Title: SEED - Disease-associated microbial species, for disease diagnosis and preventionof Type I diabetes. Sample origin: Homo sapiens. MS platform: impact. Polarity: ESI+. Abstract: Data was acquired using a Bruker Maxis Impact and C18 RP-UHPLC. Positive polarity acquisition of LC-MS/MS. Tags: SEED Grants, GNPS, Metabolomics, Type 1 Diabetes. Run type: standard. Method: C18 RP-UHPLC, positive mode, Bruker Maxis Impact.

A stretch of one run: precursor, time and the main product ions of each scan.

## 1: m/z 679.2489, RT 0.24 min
mz,intensity
90.9773,13
158.9648,15
226.9506,10
337.1075,68
338.1089,10
365.1344,100
366.1346,27
493.8147,6
504.8104,7
522.7770,6
524.7753,6
524.8330,7
530.8114,7
554.7867,7

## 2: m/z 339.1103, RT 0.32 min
mz,intensity
105.0341,11
163.0715,7
252.9124,4
260.9160,4
290.9001,12
294.9185,10
295.9185,6
296.9201,4
308.9072,12
310.8932,4
312.9155,4
331.2219,4
337.1054,100
339.1115,5

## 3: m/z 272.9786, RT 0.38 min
mz,intensity
105.0356,5
158.9294,4
176.9348,4
194.9494,4
198.9301,11
216.9420,13
221.9246,3
232.9260,3
234.9522,100
235.9535,6
242.9229,3
250.9410,4
252.9620,35
269.9187,6

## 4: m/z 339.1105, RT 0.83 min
mz,intensity
105.0344,6
163.0763,9
269.9217,4
272.8899,5
290.8987,12
295.9169,9
299.8999,3
306.8997,3
308.9063,8
312.9221,6
313.9307,3
337.1038,100
339.1075,7

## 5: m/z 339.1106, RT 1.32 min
mz,intensity
105.0325,10
163.0778,9
269.9196,6
290.9010,12
294.9199,4
295.9141,6
296.9213,6
308.9066,9
312.9279,4
326.9223,3
337.1042,100
339.1114,5

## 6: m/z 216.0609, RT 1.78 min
mz,intensity
77.0388,13
84.9612,22
95.0501,30
105.0333,97
106.0388,11
158.9281,17
160.9921,44
179.0000,54
192.9412,10
193.9490,20
197.0132,100
198.9322,17
198.9980,17
200.9453,15

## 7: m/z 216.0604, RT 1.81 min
mz,intensity
84.9611,22
95.0501,15
105.0345,100
130.9327,10
144.9814,8
160.9926,22
176.9368,10
179.0028,40
186.0556,8
194.9443,16
197.0126,75
198.9310,8
198.9989,8
200.9483,25

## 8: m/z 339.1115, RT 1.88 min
mz,intensity
105.0331,8
163.0797,8
269.9213,10
290.8990,10
294.9166,5
295.9177,5
296.9158,4
299.9082,6
308.9090,13
312.9238,4
313.9290,4
314.9270,3
337.0380,5
337.1039,100

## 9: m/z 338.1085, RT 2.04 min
mz,intensity
258.9625,15
260.9167,12
269.9196,16
276.9063,22
286.9274,9
290.8946,15
294.9168,73
296.9160,9
299.9034,12
308.9072,38
311.8941,9
312.9303,60
314.9281,20
338.1085,100

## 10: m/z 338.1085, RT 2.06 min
mz,intensity
215.0266,13
269.9184,20
276.9103,46
278.9051,14
290.8990,23
294.9187,100
295.9176,19
296.9157,12
300.9000,15
308.9111,49
312.8929,13
312.9286,70
313.9318,17
338.1074,89

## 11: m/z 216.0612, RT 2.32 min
mz,intensity
77.0386,20
84.9612,12
95.0500,21
105.0348,96
158.9278,16
160.9913,23
174.9881,18
176.9383,17
179.0009,58
194.9489,10
197.0124,100
198.9314,9
198.9985,20
200.9502,23

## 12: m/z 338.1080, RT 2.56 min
mz,intensity
105.0332,9
215.0231,14
258.9659,9
269.9171,10
276.9087,36
290.8992,21
292.9009,10
294.9186,100
296.9155,9
299.9125,15
308.9094,28
312.9286,65
313.9253,18
338.1067,99

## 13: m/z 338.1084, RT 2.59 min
mz,intensity
269.9193,18
276.9048,41
290.8945,15
294.9192,89
295.9180,21
296.9155,29
299.8995,13
308.9068,33
309.9039,15
312.9298,80
313.9287,29
314.8950,15
314.9280,18
338.1062,100

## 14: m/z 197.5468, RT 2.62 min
mz,intensity
92.0500,15
107.0602,13
108.0455,13
138.9637,15
156.0099,13
156.9731,40
158.9700,14
171.9846,10
174.9839,100
176.9808,39
180.0427,20
189.9952,13
192.9881,8
194.9926,13

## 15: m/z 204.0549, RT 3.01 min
mz,intensity
74.9321,31
76.9292,20
80.0504,14
92.0504,57
107.0596,16
108.0456,89
140.0168,12
156.0120,43
157.0166,9
167.9645,22
168.0096,10
174.9851,14
185.9744,100
187.9716,33

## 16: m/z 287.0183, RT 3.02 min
mz,intensity
92.0501,71
93.0535,5
108.0449,100
109.0484,6
110.0601,11
120.0563,5
130.0173,10
132.0144,4
156.0119,80
157.0149,6
158.0080,5

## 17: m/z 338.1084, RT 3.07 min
mz,intensity
105.0343,11
108.0427,14
215.0252,16
270.9202,12
276.9096,32
294.9161,100
295.9155,20
296.9177,12
308.9075,22
309.8864,11
312.9279,66
313.2019,11
313.9403,11
338.1066,93

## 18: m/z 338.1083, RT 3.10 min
mz,intensity
215.0248,10
258.8993,11
270.9144,9
276.9073,18
290.8946,10
294.9194,100
295.9168,20
296.9154,24
297.9033,9
308.9083,26
312.9299,76
338.1061,90

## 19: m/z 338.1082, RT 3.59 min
mz,intensity
197.0111,16
252.9272,12
276.9064,37
278.9057,12
290.8984,14
294.9171,100
295.9194,26
296.9176,25
300.9040,16
308.9069,26
312.9292,84
313.9300,18
314.9267,19
338.1071,86

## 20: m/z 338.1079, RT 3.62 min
mz,intensity
272.8872,11
276.9058,39
278.9045,11
290.8977,20
294.9182,94
295.9158,11
296.9125,28
299.9030,11
308.9053,29
310.9142,12
312.9308,72
314.9236,17
317.9313,12
338.1087,100

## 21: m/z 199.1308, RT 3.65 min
mz,intensity
105.0383,6
106.9930,7
120.9524,6
125.0030,12
138.9635,17
140.9591,8
156.9733,28
158.9698,29
174.9827,100
175.9818,12
176.9806,60
192.9831,6
194.9921,29
197.0138,10

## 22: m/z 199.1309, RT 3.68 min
mz,intensity
105.0370,9
106.9932,7
120.9529,7
138.9649,14
140.9585,10
156.9736,31
157.9753,7
158.9708,26
174.9833,100
175.9768,10
176.9812,77
192.9870,9
194.9922,35
197.0132,9

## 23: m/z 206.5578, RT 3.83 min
mz,intensity
84.9615,43
92.0506,47
105.0337,28
108.0452,61
138.9625,20
140.0177,13
156.0133,18
156.9749,37
170.0537,17
172.0878,17
174.9837,100
184.9705,42
197.0113,22
198.0179,21

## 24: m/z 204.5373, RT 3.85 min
mz,intensity
92.0498,47
108.0457,100
109.0481,12
131.0608,13
156.0110,21
156.9762,10
161.0483,24
170.0528,25
172.0861,18
174.9856,52
180.0089,13
194.0253,15
197.0127,22
198.0172,32

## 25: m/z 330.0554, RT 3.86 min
mz,intensity
92.0501,32
105.0338,33
108.0446,43
149.0605,64
154.0607,24
156.0123,47
156.0766,100
173.0602,14
218.0239,15
230.0454,13
245.1014,15
248.0552,18
250.0055,18
311.0804,43

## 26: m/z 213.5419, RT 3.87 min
mz,intensity
84.9605,55
92.0495,57
93.0582,35
105.0343,25
108.0450,100
132.0722,21
133.9791,30
140.0174,21
142.9850,45
156.0119,31
170.0527,41
172.0877,22
198.0184,30
212.0338,82

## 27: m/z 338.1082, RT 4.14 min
mz,intensity
197.0138,11
215.0279,10
258.9622,8
276.9137,26
277.9138,12
290.8922,18
294.9193,77
295.9222,11
296.9187,14
308.9095,17
312.9304,62
313.9349,12
320.0901,12
338.1052,100

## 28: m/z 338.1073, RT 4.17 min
mz,intensity
197.0127,7
215.0249,8
276.9048,10
286.9264,8
290.9005,11
294.9171,55
298.1019,10
308.9059,15
312.9308,31
314.9319,10
320.0883,38
338.1050,100

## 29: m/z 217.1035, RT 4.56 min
mz,intensity
77.0404,12
95.0514,15
105.0341,42
106.0376,11
160.9904,17
179.0032,35
191.9458,10
197.0138,50
200.9435,9
202.0780,38
203.0860,32
215.0224,100
215.0896,17
217.1021,39

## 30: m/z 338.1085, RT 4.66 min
mz,intensity
276.9046,16
290.8997,24
294.9170,74
296.9097,16
299.9014,20
308.9131,20
312.9291,38
313.9352,13
317.9350,16
338.1116,100

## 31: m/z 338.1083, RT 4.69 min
mz,intensity
105.0336,17
276.9172,20
290.8947,21
294.9172,53
297.9145,15
308.9087,26
312.9296,59
314.9207,17
338.1092,100

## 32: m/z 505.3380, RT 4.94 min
mz,intensity
292.8989,6
337.1053,14
428.8417,7
446.8593,12
457.3320,6
505.3368,100

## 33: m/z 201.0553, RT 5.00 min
mz,intensity
56.9690,4
125.0041,6
140.9538,4
156.0796,10
158.9705,22
174.9849,11
175.9807,7
176.9815,53
177.9807,5
184.1124,100
185.1152,7
194.9908,24
196.1140,7

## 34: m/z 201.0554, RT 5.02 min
mz,intensity
106.9913,6
125.0055,8
140.9570,5
156.0808,9
156.9762,5
157.9757,6
158.9691,34
174.9821,12
175.9753,8
176.9803,85
184.0854,7
184.1124,100
185.1146,12
194.9902,26

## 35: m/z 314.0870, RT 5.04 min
mz,intensity
105.0340,42
149.0606,100
150.0622,12
268.0977,6

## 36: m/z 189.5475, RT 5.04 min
mz,intensity
184.1133,100
185.1149,17

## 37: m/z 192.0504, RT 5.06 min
mz,intensity
107.0516,7
135.0448,22
184.1130,100
185.1133,17

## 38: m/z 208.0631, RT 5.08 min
mz,intensity
70.9823,13
84.9604,4
88.9917,9
138.9627,3
156.0807,7
156.9748,3
174.9858,13
184.1121,100
184.9715,6
185.1152,7
196.1140,6

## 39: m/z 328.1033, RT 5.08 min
mz,intensity
105.0346,25
149.0612,8
184.1118,9
212.1064,14
213.1086,3
268.0980,100
269.1011,15
286.1063,11
298.0780,8
316.0862,15
319.0954,12
328.1006,37

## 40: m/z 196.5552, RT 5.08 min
mz,intensity
70.9817,8
88.9921,4
107.0489,4
128.0655,3
138.9610,6
156.0796,8
156.9699,7
158.9701,3
168.0805,4
174.9827,19
176.9810,7
184.1123,100
185.1166,8
192.9837,4

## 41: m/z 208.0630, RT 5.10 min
mz,intensity
70.9814,12
84.9607,8
88.9918,8
138.9629,3
156.0811,7
156.9767,4
174.9853,16
184.1123,100
184.9687,5
185.1165,7
196.1139,6

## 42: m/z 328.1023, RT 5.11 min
mz,intensity
105.0332,26
149.0602,25
184.1168,5
197.0102,6
212.1109,12
268.0964,100
269.0998,21
286.1065,10
287.1104,5
292.0906,6
298.0726,10
316.0877,26
319.1001,14
328.1006,49

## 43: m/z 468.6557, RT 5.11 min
mz,intensity
268.0965,18
269.1001,4
319.0979,27
320.0993,3
328.1026,100
329.1052,9
374.0920,7
388.1062,4

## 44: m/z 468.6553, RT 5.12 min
mz,intensity
268.0975,23
269.1006,4
319.0984,31
328.1026,100
329.1053,11
374.0906,7
388.1060,5
468.6558,3

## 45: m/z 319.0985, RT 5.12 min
mz,intensity
184.1128,12
212.1075,20
213.1100,3
268.0972,100
269.1005,19
286.1083,7
298.0759,7
310.0792,3
316.0864,14
319.0975,11

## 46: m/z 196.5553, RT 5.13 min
mz,intensity
70.9825,9
88.9904,5
105.0351,5
107.0023,4
107.0508,4
138.9640,4
154.0646,4
156.0803,10
156.9765,8
174.9792,24
176.9814,6
184.1130,100
185.1168,12
192.9824,4

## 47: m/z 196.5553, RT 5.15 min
mz,intensity
70.9820,7
88.9927,8
105.0342,7
135.0435,7
138.9513,5
140.9642,4
156.0789,7
156.9723,11
158.9686,4
174.9832,42
176.9819,8
178.9963,7
184.1126,100
185.1157,11

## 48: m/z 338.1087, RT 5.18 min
mz,intensity
149.0239,16
215.0222,22
268.0988,31
294.9188,40
306.8980,15
308.9114,22
312.9298,25
314.9265,17
338.1072,100

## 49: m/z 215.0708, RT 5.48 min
mz,intensity
84.9612,6
103.0073,9
105.0360,8
121.0181,7
128.0621,6
139.0290,8
184.1129,96
185.1135,9
191.9398,5
193.9467,11
196.1138,6
197.0113,7
212.1074,100
213.1105,9

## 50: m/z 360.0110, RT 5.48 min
mz,intensity
105.0351,7
163.0743,9
262.9198,5
268.0973,100
269.1020,14
286.1093,15
298.0766,7
314.0886,11
316.0877,10
328.1043,19
329.8944,8
333.1126,8
334.0941,28
342.1170,36

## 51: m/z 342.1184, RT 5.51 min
mz,intensity
105.0342,20
163.0771,16
212.1067,7
268.0968,100
269.0982,16
286.1073,13
298.0764,11
314.0850,11
316.0853,17
317.0882,6
328.1040,16
334.0974,39
335.0976,9
342.1187,13

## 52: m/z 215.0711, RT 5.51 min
mz,intensity
56.9671,3
84.9971,4
103.0073,9
105.0350,3
121.0171,5
156.0807,5
184.1125,96
185.1149,8
196.1117,8
212.1072,100
213.1125,8

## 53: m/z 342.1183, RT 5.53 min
mz,intensity
105.0341,28
163.0757,20
212.1095,9
268.0585,6
268.0971,100
269.1004,10
298.0728,8
314.0883,13
316.0850,21
328.1043,22
333.1176,6
334.0976,34
335.0972,7
342.1187,19

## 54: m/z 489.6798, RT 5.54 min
mz,intensity
268.0975,29
269.1003,5
305.0830,4
314.0871,22
316.0862,5
319.0985,12
328.1030,45
329.1054,5
333.1143,36
334.0992,8
342.1186,100
343.1216,11
388.1081,7
489.6795,8

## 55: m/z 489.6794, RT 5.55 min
mz,intensity
268.0971,39
269.0997,6
305.0830,5
314.0869,26
316.0857,6
319.0982,13
328.1029,53
329.1052,6
333.1143,37
334.0990,10
342.1184,100
343.1212,11
388.1071,10
489.6808,7

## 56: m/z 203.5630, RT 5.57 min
mz,intensity
84.9953,6
103.0084,7
121.0190,5
139.0332,4
156.0785,5
184.1126,100
185.1170,10
196.1129,3

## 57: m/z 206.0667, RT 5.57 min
mz,intensity
84.9598,9
103.0068,6
105.0336,4
121.0161,5
138.9646,4
156.9738,6
174.9849,9
184.1119,100
184.9697,4
185.1149,9
196.1117,4
197.0132,4

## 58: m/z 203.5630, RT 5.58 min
mz,intensity
56.9683,6
84.9600,12
105.0329,7
116.9966,7
121.0172,10
152.9522,9
156.0856,6
168.0820,7
174.9887,6
178.9831,9
184.1134,100
185.1166,10

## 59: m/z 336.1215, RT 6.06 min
mz,intensity
260.9195,28
269.9236,28
308.9048,100
312.9271,40
336.1263,94

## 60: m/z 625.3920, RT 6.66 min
mz,intensity
393.9709,3
477.9904,5
540.0068,12
558.0181,4
622.0289,100
623.0312,26
